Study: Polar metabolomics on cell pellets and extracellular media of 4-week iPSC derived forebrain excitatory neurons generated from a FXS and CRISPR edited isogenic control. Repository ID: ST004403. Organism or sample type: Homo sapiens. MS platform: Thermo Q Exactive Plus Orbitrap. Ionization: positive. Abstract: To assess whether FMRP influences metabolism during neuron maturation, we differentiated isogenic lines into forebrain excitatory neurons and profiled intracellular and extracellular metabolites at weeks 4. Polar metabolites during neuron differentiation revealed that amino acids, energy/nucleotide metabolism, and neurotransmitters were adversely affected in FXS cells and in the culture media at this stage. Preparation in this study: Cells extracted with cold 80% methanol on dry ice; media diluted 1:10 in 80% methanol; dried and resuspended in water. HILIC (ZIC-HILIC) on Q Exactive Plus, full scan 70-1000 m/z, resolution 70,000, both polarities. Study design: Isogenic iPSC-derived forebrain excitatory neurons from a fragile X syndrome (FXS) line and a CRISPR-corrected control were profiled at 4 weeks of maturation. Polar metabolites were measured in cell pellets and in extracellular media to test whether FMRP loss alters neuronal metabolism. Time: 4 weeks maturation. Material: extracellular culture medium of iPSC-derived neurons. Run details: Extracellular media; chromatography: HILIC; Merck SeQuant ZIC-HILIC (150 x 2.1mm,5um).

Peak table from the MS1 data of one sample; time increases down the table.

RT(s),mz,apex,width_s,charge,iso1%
704,145.934,4.2e4,25,-,-
704,200.165,3.8e4,92,-,-
705,123.081,4.1e4,23,-,-
707,226.904,5.8e4,79,-,-
707,203.184,4.5e4,41,-,-
707,107.071,3.4e4,12,-,-
707,98.985,3.3e4,13,-,-
707,297.960,3.2e4,16,-,-
707,297.243,3.2e4,28,-,-
708,157.989,4.0e4,35,-,-
708,195.113,3.5e4,29,-,-
708,200.201,3.4e4,7,-,-
708,142.939,3.1e4,6,-,-
710,161.129,6.0e4,16,-,-
710,244.903,5.9e4,76,-,-
710,209.190,4.6e4,54,-,-
710,121.084,4.1e4,26,-,-
711,131.086,2.1e5,280,-,-
711,234.149,4.0e4,38,-,-
711,212.128,3.2e4,9,-,-
713,153.091,4.2e4,35,-,-
713,216.123,4.2e4,29,-,-
713,107.086,3.3e4,16,-,-
713,164.070,3.0e4,16,-,-
714,163.033,7.4e4,84,-,-
714,87.045,3.9e4,19,-,-
714,136.112,3.8e4,22,-,-
714,221.017,3.7e4,22,-,-
714,235.081,3.5e4,12,-,-
714,176.092,3.5e4,16,-,-
714,142.098,3.5e4,28,-,-
716,374.903,5.3e4,41,-,-
716,244.033,5.2e4,41,-,-
716,191.180,4.4e4,17,-,-
716,187.144,3.9e4,28,-,-
716,114.105,3.6e4,38,-,-
716,178.086,3.4e4,9,-,-
716,211.108,3.3e4,16,-,-
716,354.036,3.2e4,16,-,-
717,186.149,5.6e4,61,-,-
717,281.164,4.1e4,19,-,-
717,88.074,3.8e4,28,-,-
717,175.090,3.3e4,10,-,-
718,263.146,5.4e4,33,-,-
718,274.910,5.3e4,31,-,-
718,168.069,4.4e4,7,-,-
718,223.169,4.3e4,10,-,-
720,223.955,1.5e5,84,-,-
720,78.956,5.5e4,90,-,-
720,75.094,5.3e4,99,-,-
720,185.129,5.0e4,23,-,-
720,340.268,4.6e4,31,-,-
720,96.056,4.6e4,45,-,-
720,182.024,4.1e4,55,-,-
720,197.129,3.6e4,12,-,-
721,74.061,6.6e5,9,-,-
721,185.165,5.2e4,31,-,-
721,219.989,4.5e4,49,-,-
721,160.902,3.7e4,32,-,-
721,140.021,3.7e4,38,-,-
721,214.217,3.6e4,9,-,-
721,133.086,3.3e4,16,-,-
723,104.071,5.3e5,25,-,-
723,181.031,6.2e4,81,-,-
723,239.932,5.8e4,33,-,-
723,110.097,3.4e4,32,-,-
724,122.007,2.1e5,86,-,-
724,202.922,1.0e5,58,-,-
724,165.102,5.9e4,224,-,-
724,161.999,5.7e4,67,-,-
724,111.044,3.6e4,20,-,-
726,136.950,7.3e4,81,-,-
726,162.929,5.5e4,83,-,-
726,202.918,4.7e4,65,-,-
726,108.045,4.6e4,39,-,-
726,183.113,3.9e4,16,-,-
726,173.117,3.8e4,26,-,-
726,242.175,3.5e4,22,-,-
726,116.082,2.9e4,19,-,-
727,203.956,5.9e4,44,-,-
727,120.102,4.1e4,17,-,-
729,120.973,1.9e5,54,-,-
729,272.186,4.9e4,33,-,-
729,168.066,4.7e4,44,-,-
729,221.017,4.0e4,16,-,-
730,186.944,2.1e5,80,-,-
730,178.036,4.9e4,84,-,-
730,292.908,4.3e4,20,-,-
730,221.023,3.4e4,17,-,-
732,234.918,9.1e4,54,-,-
732,280.984,6.6e4,86,-,-
732,138.068,5.0e4,17,-,-
732,297.960,4.2e4,16,-,-
732,126.075,3.9e4,13,-,-
732,212.165,3.7e4,23,-,-
732,162.097,3.0e4,25,-,-
732,274.057,2.9e4,10,-,-
733,144.928,3.2e5,74,-,-
733,137.066,8.4e4,25,-,-
733,195.975,5.0e4,77,-,-
733,175.098,4.6e4,25,-,-
733,209.154,4.5e4,16,-,-
733,228.171,4.0e4,16,-,-
733,184.920,3.8e4,16,-,-
733,452.881,3.7e4,7,-,-
733,264.889,3.5e4,17,-,-
733,124.004,3.3e4,29,-,-
734,168.946,7.9e4,76,-,-
734,226.937,7.8e4,80,-,-
734,173.092,4.9e4,26,-,-
734,160.116,4.3e4,105,-,-
734,150.027,4.1e4,52,-,-
734,188.942,4.1e4,29,-,-
734,180.138,3.8e4,13,-,-
734,123.081,3.6e4,13,-,-
734,112.040,3.6e4,15,-,-
734,113.104,2.7e4,15,-,-
736,84.081,4.4e5,10,-,-
736,233.150,1.5e5,19,-,-
736,82.014,7.9e4,290,-,-
736,273.142,4.6e4,15,-,-
736,182.118,3.5e4,9,-,-
736,187.945,3.0e4,7,-,-
736,184.108,2.8e4,13,-,-
737,221.150,6.8e4,33,-,-
737,107.071,5.2e4,29,-,-
739,234.134,7.2e4,22,-,-
740,239.128,7.2e4,80,-,-
740,389.345,4.6e4,29,-,-
740,145.935,3.5e4,12,-,-
740,230.175,3.0e4,9,-,-
742,212.106,6.1e4,13,-,-
742,200.128,5.8e4,58,-,-
742,216.123,4.2e4,17,-,-
743,249.067,1.6e5,36,-,-
743,297.041,8.2e4,12,-,-
743,315.039,6.9e4,13,-,-
743,215.139,5.0e4,19,-,-
743,111.044,4.9e4,26,-,-
745,231.069,2.8e5,36,-,-
745,289.041,9.6e4,16,-,-
746,462.248,8.2e4,10,-,-
746,267.059,7.6e4,33,-,-
746,225.052,7.1e4,29,-,-
746,235.081,6.9e4,30,-,-
746,83.050,5.1e4,23,-,-
746,75.094,4.8e4,10,-,-
747,104.071,5.1e5,65,-,-
747,210.109,2.6e5,30,-,-
747,207.051,1.7e5,22,-,-
747,600.283,1.3e5,32,-,-
747,226.086,1.2e5,30,-,-
747,399.157,7.8e4,25,-,-
747,247.043,6.3e4,7,-,-
747,167.107,5.7e4,89,-,-
747,385.028,5.6e4,10,-,-
747,210.076,5.5e4,25,-,-
747,205.086,5.4e4,112,-,-
747,105.034,5.3e4,44,-,-
747,211.072,4.8e4,26,-,-
747,192.138,4.4e4,68,-,-
747,194.154,4.3e4,20,-,-
749,365.105,2.6e5,32,-,-
749,311.035,1.9e5,29,-,-
749,260.072,1.6e5,26,-,-
749,582.273,1.5e5,26,-,-
749,147.105,1.4e5,19,-,-
749,413.165,1.4e5,19,-,-
749,266.143,1.2e5,23,-,-
749,212.105,1.0e5,9,-,-
749,197.129,8.1e4,17,-,-
749,149.096,6.8e4,45,-,-
749,236.073,6.7e4,22,-,-
749,164.107,6.3e4,17,-,-
749,238.180,4.6e4,73,-,-
750,96.081,7.7e5,26,-,-
750,214.091,6.5e5,25,-,-
750,147.107,3.9e5,16,-,-
750,147.119,3.6e5,19,-,-
750,112.076,2.9e5,23,-,-
750,293.218,1.6e5,13,-,-
750,353.147,1.0e5,20,-,-
750,147.055,8.9e4,20,-,-
750,263.146,6.8e4,45,-,-
750,317.185,6.6e4,22,-,-
750,208.170,6.5e4,197,-,-
750,225.196,6.1e4,17,-,-
750,186.124,6.1e4,28,-,-
750,166.123,5.7e4,167,-,-
750,106.053,5.6e4,49,-,-
750,215.158,5.4e4,60,-,-
750,389.012,5.1e4,17,-,-
750,133.076,5.1e4,38,-,-
750,337.181,5.1e4,13,-,-
750,135.117,4.6e4,97,-,-
750,164.071,3.9e4,13,-,-
750,195.138,3.6e4,30,-,-
752,153.133,6.4e5,19,-,-
752,359.164,5.3e5,19,-,-
752,194.085,3.7e5,25,1,17
752,136.107,3.4e5,17,-,-
752,185.069,1.8e5,19,-,-
752,289.053,1.2e5,22,-,-
752,315.200,1.1e5,14,-,-
752,483.275,8.2e4,16,-,-
752,113.060,7.1e4,91,-,-
752,286.238,6.8e4,48,-,-
752,477.271,6.7e4,14,-,-
752,521.234,6.4e4,13,-,-
752,172.112,5.8e4,99,-,-
753,251.135,2.9e5,29,-,-
753,173.129,2.3e5,20,-,-
753,101.108,1.8e5,23,-,-
753,527.252,1.6e5,14,-,-
753,94.066,1.4e5,42,-,-
753,435.147,1.2e5,19,-,-
753,377.162,1.2e5,27,-,-
753,212.085,9.7e4,26,-,-
753,286.958,7.9e4,68,-,-
753,673.344,7.0e4,10,-,-
753,479.123,6.9e4,20,-,-
753,167.118,6.7e4,35,-,-
753,461.293,5.7e4,10,-,-
753,423.183,5.1e4,17,-,-
753,327.009,4.8e4,17,-,-
753,170.093,4.7e4,67,-,-
753,198.128,4.6e4,17,-,-
753,220.170,4.4e4,16,-,-
755,74.061,7.6e5,9,-,-
755,337.170,3.6e5,17,1,24
755,244.098,2.3e5,68,-,-
755,505.257,1.6e5,16,-,-
755,89.098,1.6e5,17,-,-
755,213.094,8.3e4,22,-,-
755,85.065,7.3e4,19,-,-
755,400.244,7.1e4,147,-,-
755,168.069,6.9e4,26,-,-
755,168.113,6.9e4,12,-,-
755,363.046,6.5e4,26,-,-
755,215.094,5.8e4,16,-,-
756,250.051,6.8e5,27,1,9
756,315.188,4.6e5,19,1,18
756,147.121,1.3e5,14,-,-
756,267.113,1.1e5,33,-,-
756,271.143,1.1e5,32,-,-
756,433.204,9.9e4,17,-,-
756,402.165,7.9e4,30,-,-
756,601.286,5.9e4,7,-,-
756,457.128,5.4e4,19,-,-
756,120.102,5.3e4,14,-,-
756,85.078,5.1e4,9,-,-
756,192.102,4.6e4,46,-,-
756,150.027,4.2e4,13,-,-
758,209.075,3.6e5,35,-,-
758,331.165,1.2e5,19,-,-
758,170.098,8.9e4,27,-,-
758,375.138,5.9e4,16,-,-
758,133.101,5.0e4,71,-,-
758,280.169,4.5e4,29,-,-
759,82.066,1.4e5,30,-,-
759,167.154,6.6e4,112,-,-
759,212.087,5.4e4,13,-,-
759,128.144,5.1e4,29,-,-
759,126.078,3.7e4,13,-,-
760,174.113,5.6e4,29,-,-
760,172.146,3.8e4,10,-,-
762,115.051,5.4e4,20,-,-
762,75.064,4.3e4,16,-,-
763,266.079,1.2e5,33,-,-
763,137.107,6.3e4,77,-,-
763,168.102,5.3e4,17,-,-
763,112.040,4.6e4,16,-,-
765,81.070,7.1e4,45,-,-
765,197.129,4.6e4,10,-,-
765,218.984,4.5e4,20,-,-
766,297.041,1.0e5,17,-,-
766,162.076,6.1e4,20,-,-
766,150.091,6.0e4,33,-,-
766,182.024,4.9e4,20,-,-
766,311.269,4.8e4,14,-,-
768,96.081,8.0e5,22,-,-
768,83.061,8.0e5,74,-,-
768,315.039,7.5e4,16,-,-
768,170.081,5.6e4,16,-,-
768,78.956,4.6e4,14,-,-
768,151.035,4.5e4,17,-,-
768,385.029,4.3e4,10,-,-
768,110.097,4.3e4,12,-,-
768,112.060,3.9e4,17,-,-
769,142.098,5.5e4,26,-,-
769,313.176,4.8e4,9,-,-
769,173.165,4.8e4,17,-,-
769,241.180,4.7e4,17,-,-
769,136.112,3.8e4,25,-,-
769,216.123,3.1e4,13,-,-
771,184.133,7.3e4,48,-,-
771,147.077,6.4e4,103,-,-
771,202.922,5.8e4,13,-,-
771,314.269,5.4e4,77,-,-
771,129.055,5.3e4,19,-,-
771,133.076,5.2e4,16,-,-
771,226.937,5.0e4,10,-,-
772,70.066,5.1e5,23,-,-
772,113.071,3.1e5,26,-,-
772,123.067,6.3e4,136,-,-
772,123.081,4.1e4,14,-,-
774,168.066,5.7e4,20,-,-
774,168.123,5.3e4,25,-,-
774,223.955,4.8e4,17,-,-
774,197.008,4.7e4,13,-,-
775,108.045,7.0e4,9,-,-
775,209.154,5.1e4,20,-,-
775,181.031,4.8e4,12,-,-
775,108.056,4.7e4,16,-,-
775,198.149,4.6e4,20,-,-
775,107.086,3.6e4,12,-,-
776,129.074,6.9e4,29,-,-
776,143.118,6.6e4,17,-,-
776,206.190,5.9e4,27,-,-
776,326.280,5.6e4,25,-,-
776,198.128,5.6e4,52,-,-
776,209.165,5.0e4,25,-,-
776,117.091,4.8e4,51,-,-
778,158.093,7.8e5,12,-,-
778,175.195,1.3e5,22,-,-
778,175.143,1.1e5,12,-,-
778,253.096,1.0e5,16,-,-
778,175.091,8.5e4,19,-,-
778,168.946,8.0e4,14,-,-
778,150.103,5.2e4,75,-,-
778,157.170,4.9e4,25,-,-
778,203.184,4.8e4,17,-,-
778,128.144,4.8e4,13,-,-
778,195.138,4.7e4,9,-,-
778,173.092,4.6e4,16,-,-
778,214.217,4.6e4,13,-,-
778,111.094,4.6e4,27,-,-
778,238.180,4.6e4,9,-,-
779,74.061,7.7e5,6,-,-
779,70.066,5.7e5,7,-,-
779,175.109,3.2e5,29,-,-
779,180.074,7.7e4,25,-,-
779,105.034,4.8e4,33,-,-
781,235.057,1.9e5,25,-,-
781,277.073,9.9e4,26,-,-
781,180.136,9.7e4,19,-,-
781,295.078,7.3e4,29,-,-
781,220.086,6.9e4,29,-,-
781,215.158,4.8e4,27,-,-
781,343.194,4.7e4,13,-,-
781,87.045,4.2e4,13,-,-
782,371.212,6.6e5,14,1,15
782,179.090,2.6e5,20,-,-
782,393.194,2.2e5,17,-,-
782,157.109,2.0e5,27,-,-
782,415.176,1.3e5,17,-,-
782,393.182,1.1e5,16,-,-
782,317.047,1.0e5,22,-,-
782,368.196,7.7e4,17,-,-
782,116.082,7.6e4,42,-,-
782,131.101,5.9e4,23,-,-
782,195.088,5.1e4,17,-,-
782,114.105,4.8e4,17,-,-
782,194.154,4.2e4,19,-,-
782,120.102,4.1e4,13,-,-
782,212.165,3.9e4,22,-,-
784,349.230,8.0e5,16,1,15
784,317.060,1.4e5,23,-,-
784,240.112,6.3e4,20,-,-
784,164.070,5.3e4,22,-,-
784,133.101,5.1e4,9,-,-
784,163.086,4.7e4,26,-,-
785,74.061,7.8e5,12,-,-
785,175.113,7.7e5,25,-,-
785,238.115,3.6e5,22,-,-
785,254.092,1.3e5,17,-,-
785,175.096,9.6e4,33,-,-
785,71.069,5.9e4,215,-,-
785,170.081,5.8e4,10,-,-
785,162.113,5.7e4,65,-,-
785,200.165,5.0e4,25,-,-
785,123.081,3.6e4,16,-,-
786,175.127,6.7e5,27,-,-
786,213.075,2.7e5,20,-,-
786,237.081,2.7e5,27,-,-
786,396.227,2.5e5,36,-,-
786,259.075,1.3e5,26,-,-
786,175.045,1.2e5,14,-,-
786,371.200,1.1e5,14,-,-
786,343.045,5.5e4,27,-,-
786,201.135,5.2e4,17,-,-
786,182.118,5.0e4,84,-,-
786,373.055,4.8e4,13,-,-
786,99.100,4.2e4,6,-,-
788,175.107,1.9e5,25,-,-
788,241.065,1.4e5,27,-,-
788,175.101,1.4e5,22,-,-
788,175.098,1.0e5,41,-,-
788,131.129,9.1e4,29,-,-
788,203.121,8.9e4,22,-,-
